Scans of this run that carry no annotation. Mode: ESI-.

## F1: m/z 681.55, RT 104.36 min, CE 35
strong (>30%): 423.36 445.31 456.97 577.79 581.32 609.78 637.55 639.19 645.43 663.83
medium (5-30%): 343.70 431.62 530.64 565.37 569.13 587.04 607.62 613.60 621.15 625.35 646.66 653.80

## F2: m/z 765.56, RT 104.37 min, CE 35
strong (>30%): 329.34 505.20 513.48 519.58 533.36 547.49 617.26 647.93 691.48 702.82 703.77 709.70 719.25 729.38 746.12 747.20 749.70
medium (5-30%): 435.43 493.66 511.51 688.20 765.80

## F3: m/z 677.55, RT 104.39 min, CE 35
strong (>30%): 603.61 604.71 615.82 616.60 634.83 659.76 660.76
medium (5-30%): 427.57 512.66 518.79 547.66 560.07 584.60 596.82 610.11 614.31 626.40 633.37 635.76 642.52 663.52 675.58

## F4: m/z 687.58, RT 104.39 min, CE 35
strong (>30%): 641.70

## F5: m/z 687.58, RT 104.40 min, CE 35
strong (>30%): 641.73 642.75

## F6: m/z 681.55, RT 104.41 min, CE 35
strong (>30%): 277.41 445.45 645.52 663.58
medium (5-30%): 212.96 275.26 299.39 307.17 423.59 431.27 470.23 509.59 525.44 592.95 618.13 621.49 627.46 635.01 653.73 661.92 662.56 681.30

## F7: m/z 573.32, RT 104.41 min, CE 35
strong (>30%): 519.47 521.57
medium (5-30%): 520.43 539.33 557.49
weak (<5%): 473.57 531.42 555.03 556.42

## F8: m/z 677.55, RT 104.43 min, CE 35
strong (>30%): 597.53 615.75 616.79 631.66 633.85 640.40 641.71 659.63 660.86
medium (5-30%): 339.29 452.18 496.52 508.99 565.47 588.95 598.20 599.03 611.51 643.01 646.80 648.58 660.26

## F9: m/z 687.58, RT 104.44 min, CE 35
strong (>30%): 641.81 642.84

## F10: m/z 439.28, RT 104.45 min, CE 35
strong (>30%): 373.34 381.41 395.36 397.38 423.42
medium (5-30%): 213.28 268.87 275.35 310.48 313.12 351.30 355.28 357.49 365.33 367.43 382.43 383.41 387.54 389.40 404.24 422.28 425.40

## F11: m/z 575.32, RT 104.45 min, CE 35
strong (>30%): 519.46 521.57
medium (5-30%): 520.43 539.26
weak (<5%): 501.43 507.58 533.14 557.26

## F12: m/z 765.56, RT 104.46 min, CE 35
strong (>30%): 513.35 721.41
medium (5-30%): 333.35 505.38 509.48 511.42 533.35 547.55 579.48 589.31 593.00 603.42 609.74 653.80 681.14 705.92 709.66 719.62 729.64 731.40 733.54 747.76

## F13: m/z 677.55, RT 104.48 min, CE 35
strong (>30%): 458.41 523.08 580.48 581.70 592.56 615.95 616.84 620.87 633.63 641.48 650.27 659.70 661.10
medium (5-30%): 425.45 433.43 559.66 566.44 597.07 614.18 622.12 635.64 642.42

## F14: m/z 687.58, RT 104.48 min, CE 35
strong (>30%): 641.96 642.75
weak (<5%): 670.16

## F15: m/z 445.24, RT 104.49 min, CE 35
strong (>30%): 381.07
medium (5-30%): 389.38 401.28 407.39 408.20 409.41 413.30
weak (<5%): 161.81 237.42 263.17 277.64 328.59 335.25 344.50 375.50 377.10 387.13 388.41 399.25 417.55 426.89 429.42

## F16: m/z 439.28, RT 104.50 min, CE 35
strong (>30%): 381.28 397.41 403.02 405.24 422.51 423.38
medium (5-30%): 209.05 261.08 270.42 293.41 296.24 335.18 353.41 356.24 361.57 367.49 369.22 373.22 383.01 387.28 394.32 395.72

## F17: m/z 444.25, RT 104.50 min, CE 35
strong (>30%): 259.35 387.36 399.29 400.54 407.35 408.44 425.24
medium (5-30%): 187.11 277.23 332.36 337.35 344.86 354.64 357.05 365.16 368.04 381.06 388.54 389.32 397.30 401.80 425.96

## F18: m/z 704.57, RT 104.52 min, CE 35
strong (>30%): 449.35 685.73 686.78 687.72
medium (5-30%): 434.34 448.43 450.32 451.41 650.67 668.51 683.74 688.80 689.68
weak (<5%): 431.37 471.96 572.08 589.79 658.49 660.15 676.22 676.82 677.64

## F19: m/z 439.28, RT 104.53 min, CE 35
strong (>30%): 393.61 403.34 421.46
medium (5-30%): 179.01 255.43 259.27 273.23 324.20 331.00 353.32 357.18 366.30 367.28 369.27 379.11 381.29 395.32 399.45 401.03 409.42 411.81
weak (<5%): 227.59

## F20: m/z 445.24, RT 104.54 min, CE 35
strong (>30%): 381.12
medium (5-30%): 277.46 401.54 407.22 409.53 413.32 415.47
weak (<5%): 253.20 337.45 353.37 382.05 389.42 391.46 397.47 399.41 425.14 426.40 427.42 439.40

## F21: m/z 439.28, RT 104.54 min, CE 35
strong (>30%): 380.36 397.47 422.40 423.46
medium (5-30%): 303.53 305.31 325.23 337.32 338.10 351.14 353.45 355.45 365.86 369.52 377.28 381.49 387.28 394.54 396.55 398.36 405.64 413.20

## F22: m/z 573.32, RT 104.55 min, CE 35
strong (>30%): 519.45 521.47
medium (5-30%): 520.51
weak (<5%): 555.31 557.04

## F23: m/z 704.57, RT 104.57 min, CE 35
strong (>30%): 449.50 450.44 685.71 686.65 687.67 688.70
medium (5-30%): 280.17 447.68 448.87 451.39 650.53 658.56 668.60 689.89
weak (<5%): 367.34 393.47 401.61 434.45 435.16 629.87 659.74 704.64

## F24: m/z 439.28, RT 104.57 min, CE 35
strong (>30%): 393.38 421.49
medium (5-30%): 223.04 272.96 313.44 323.18 333.22 349.25 363.08 367.28 375.31 376.01 377.51 379.62 380.95 381.57 385.23 387.48 395.43 401.16 403.30 412.44

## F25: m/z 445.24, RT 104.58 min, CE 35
strong (>30%): 381.13
medium (5-30%): 401.38 407.42 409.40 413.38 427.52
weak (<5%): 195.39 203.22 225.12 229.16 329.02 339.24 353.22 377.06 390.40 415.50 439.53

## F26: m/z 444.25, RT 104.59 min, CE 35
strong (>30%): 387.43 388.51 407.56 408.34 425.63
medium (5-30%): 225.09 277.28 292.37 294.17 336.31 337.16 370.48 371.39 386.28 389.39 390.36 400.42 402.11 411.13 413.52 426.44 436.97

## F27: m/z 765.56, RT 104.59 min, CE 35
strong (>30%): 513.28 533.50 635.46 690.89 711.54 721.50 729.58 745.16 747.49 749.64
medium (5-30%): 575.58 596.13 617.71 663.42 673.54 689.69 693.72 697.43 709.13 735.58 746.53 751.49

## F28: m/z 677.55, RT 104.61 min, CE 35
strong (>30%): 593.11 613.29 615.81 632.95 633.72 639.55 641.55 650.65 659.12 660.04
medium (5-30%): 392.31 449.36 471.28 497.04 507.57 609.35 625.66 631.49 634.96 657.45 665.65 675.91

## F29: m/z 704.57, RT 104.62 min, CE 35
strong (>30%): 449.55 685.66 686.69 687.67 688.76
medium (5-30%): 242.31 447.65 448.51 450.44 612.90 650.60 668.45 684.14 689.91 704.81
weak (<5%): 360.39 431.52 451.62 614.62 646.14 658.60 673.75

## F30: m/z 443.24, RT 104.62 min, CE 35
strong (>30%): 337.32 353.36 387.40 398.26 399.48 407.30 423.33 425.50
medium (5-30%): 168.77 271.18 275.22 277.30 335.36 357.35 375.44 380.57 381.36 383.56 389.45 391.11 415.52 429.34

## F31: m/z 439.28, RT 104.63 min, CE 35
strong (>30%): 393.49 421.28
medium (5-30%): 225.17 294.53 307.23 309.47 349.07 367.44 370.92 377.18 377.80 379.49 381.63 386.83 395.37 402.89 419.04 423.29
weak (<5%): 322.98 351.52 397.39 422.31

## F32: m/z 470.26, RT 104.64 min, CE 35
strong (>30%): 426.33 451.46
medium (5-30%): 222.83 407.59 424.63 434.47 452.44 455.36
weak (<5%): 295.44 315.10 341.71 369.46 388.67 394.97 395.75 408.40 409.70 412.81 427.51 435.43 454.42 467.54

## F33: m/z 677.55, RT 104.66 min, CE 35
strong (>30%): 591.69 613.19 616.03 620.37 630.99 632.80 633.85 635.37 641.84 659.75
medium (5-30%): 263.20 420.08 557.68 561.19 602.04 602.94 623.62 624.43 632.02 638.66 658.96 662.85

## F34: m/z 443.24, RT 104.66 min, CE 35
strong (>30%): 353.20 387.50 399.33 407.37 424.57 425.37
medium (5-30%): 155.11 201.03 213.21 217.11 226.95 259.16 317.18 339.32 355.38 357.27 383.59 389.45 391.38 397.72 405.56 427.71

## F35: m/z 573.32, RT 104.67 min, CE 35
strong (>30%): 519.45
weak (<5%): 529.14 555.55

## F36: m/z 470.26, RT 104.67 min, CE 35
strong (>30%): 426.30 451.50
medium (5-30%): 209.04 410.76 423.65 425.59 434.44 452.38 453.35 454.27 455.54
weak (<5%): 224.20 265.14 273.37 311.26 340.46 367.32 369.26 402.39 406.22 409.52 427.24

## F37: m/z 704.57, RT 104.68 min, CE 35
strong (>30%): 450.85 452.51 526.47 635.14 650.62 652.69 660.06 661.86 670.47 687.97 688.61 690.52
medium (5-30%): 393.42 451.54 508.75 578.83 585.85 622.31 641.73 644.03 662.64 689.80

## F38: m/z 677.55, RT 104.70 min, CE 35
strong (>30%): 615.18 616.12 631.78 632.96 641.94 659.42 660.03
medium (5-30%): 387.41 410.70 471.39 507.90 549.56 575.72 589.58 591.64 605.40 611.04 613.05 623.63 633.70 639.50 641.16

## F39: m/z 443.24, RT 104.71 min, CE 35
strong (>30%): 353.29 387.46 399.36 407.36 425.19
medium (5-30%): 189.23 219.20 253.38 293.13 330.90 335.36 337.37 355.16 357.93 371.26 381.28 385.50 389.57 397.31 398.32 415.24 437.25

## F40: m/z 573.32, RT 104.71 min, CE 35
strong (>30%): 519.54
weak (<5%): 517.46 528.94 554.75

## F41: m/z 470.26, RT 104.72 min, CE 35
strong (>30%): 426.42 451.35
medium (5-30%): 411.81 425.59 434.43 452.04 453.24 455.41
weak (<5%): 145.11 265.15 379.86 382.54 395.51 396.27 416.14

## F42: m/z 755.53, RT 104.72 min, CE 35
strong (>30%): 701.67

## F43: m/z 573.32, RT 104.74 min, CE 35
strong (>30%): 519.48

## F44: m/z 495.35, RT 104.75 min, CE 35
strong (>30%): 431.05
medium (5-30%): 451.63 477.27 478.41 479.37
weak (<5%): 411.63 437.30 448.94 458.22 459.99 480.36

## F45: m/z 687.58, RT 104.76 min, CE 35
strong (>30%): 643.68
medium (5-30%): 642.60
weak (<5%): 645.58

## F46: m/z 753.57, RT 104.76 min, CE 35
strong (>30%): 701.68

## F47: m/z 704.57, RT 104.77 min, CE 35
strong (>30%): 450.37 537.41 644.51 647.72 650.63 652.86 687.58 688.70
medium (5-30%): 306.14 375.29 451.68 498.41 522.81 566.48 578.32 598.14 634.41 660.19 661.86 662.85 670.46 678.56

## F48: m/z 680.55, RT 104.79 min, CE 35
strong (>30%): 396.08 427.16 617.88 626.51 634.25 638.10 644.31 661.66
medium (5-30%): 263.51 311.53 358.71 408.10 412.26 491.37 507.65 524.25 526.50 548.24 576.94 636.31 662.68 663.31

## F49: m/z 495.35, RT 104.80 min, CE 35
strong (>30%): 431.05
medium (5-30%): 476.68 477.46 479.22
weak (<5%): 407.43 437.29 449.21 451.41 457.13 459.23 478.37 495.10

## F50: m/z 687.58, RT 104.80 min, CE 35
strong (>30%): 643.79
medium (5-30%): 642.61
weak (<5%): 645.65 671.74

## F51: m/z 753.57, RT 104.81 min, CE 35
strong (>30%): 701.71

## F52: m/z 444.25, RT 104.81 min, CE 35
strong (>30%): 387.37 425.46
medium (5-30%): 331.47 353.48 354.44 360.52 363.43 374.22 381.36 382.08 383.46 388.40 389.37 390.47 395.50 399.64 400.59 401.34 407.48 408.45 426.34 437.43

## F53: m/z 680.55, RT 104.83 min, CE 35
strong (>30%): 239.24 281.27 481.16 491.40 576.64 599.31 600.75 606.98 617.48 626.71 631.79 636.40 642.48 662.83 668.47
medium (5-30%): 271.38 533.54 534.33 608.69 612.52 618.91 644.96

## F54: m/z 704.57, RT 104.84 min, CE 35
strong (>30%): 449.48 450.44 651.58 686.68 687.79 688.63
medium (5-30%): 297.47 471.29 615.01 629.46 631.07 637.12 639.24 645.86 649.44 659.23 661.36 668.80 669.41 685.88 689.63 704.75

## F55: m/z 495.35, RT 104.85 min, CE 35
strong (>30%): 431.03
medium (5-30%): 451.40 459.34 477.37 479.28
weak (<5%): 433.52 437.56 449.65 476.48 478.37 480.41 489.31

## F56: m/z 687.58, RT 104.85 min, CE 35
strong (>30%): 643.76
medium (5-30%): 642.94
weak (<5%): 641.77 671.69

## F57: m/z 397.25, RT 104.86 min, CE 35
strong (>30%): 325.42 343.32 379.36
medium (5-30%): 130.05 169.10 261.25 329.48 333.09 335.30 337.38 339.44 345.25 351.54 352.94 353.55 358.93 361.37 367.11 369.31 377.19
weak (<5%): 132.23 360.50

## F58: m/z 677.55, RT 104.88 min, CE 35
strong (>30%): 634.34 660.73 661.84
medium (5-30%): 295.30 333.33 337.43 373.06 425.31 471.85 562.68 574.70 580.56 594.44 597.49 616.66 621.16 621.81 632.51 635.66 648.76 657.40 663.29

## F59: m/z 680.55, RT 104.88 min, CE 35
strong (>30%): 248.17 267.21 599.55 606.78 634.14 644.67 650.59 662.50
medium (5-30%): 388.47 445.48 453.34 521.39 554.77 583.72 591.54 613.48 617.95 620.60 626.72 634.92 642.50 677.56

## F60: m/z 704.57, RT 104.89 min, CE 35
strong (>30%): 686.75 687.67 688.78
medium (5-30%): 448.07 449.42 450.39 521.38 634.32 643.78 645.92 649.68 651.89 659.34 667.36 677.67 689.75 704.63
weak (<5%): 277.45 333.48 466.32 609.37 690.70

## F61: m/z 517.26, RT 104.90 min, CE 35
strong (>30%): 463.37
medium (5-30%): 475.51 499.42 501.35
weak (<5%): 341.27 432.48 441.74 454.37 461.64 471.32 473.18 513.35

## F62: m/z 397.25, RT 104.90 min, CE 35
strong (>30%): 325.38 343.31 379.27
medium (5-30%): 130.14 298.16 335.32 337.33 339.58 341.42 351.51 359.07 361.27
weak (<5%): 131.00 132.26 237.24 251.40 280.99 329.33 345.49 354.37 370.12 377.40

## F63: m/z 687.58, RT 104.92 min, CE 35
strong (>30%): 641.68

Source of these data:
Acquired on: LTQ-FT (Thermo Fisher Scientific)
This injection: blank injection
Project: LC-MS analysis of parsley
Accession: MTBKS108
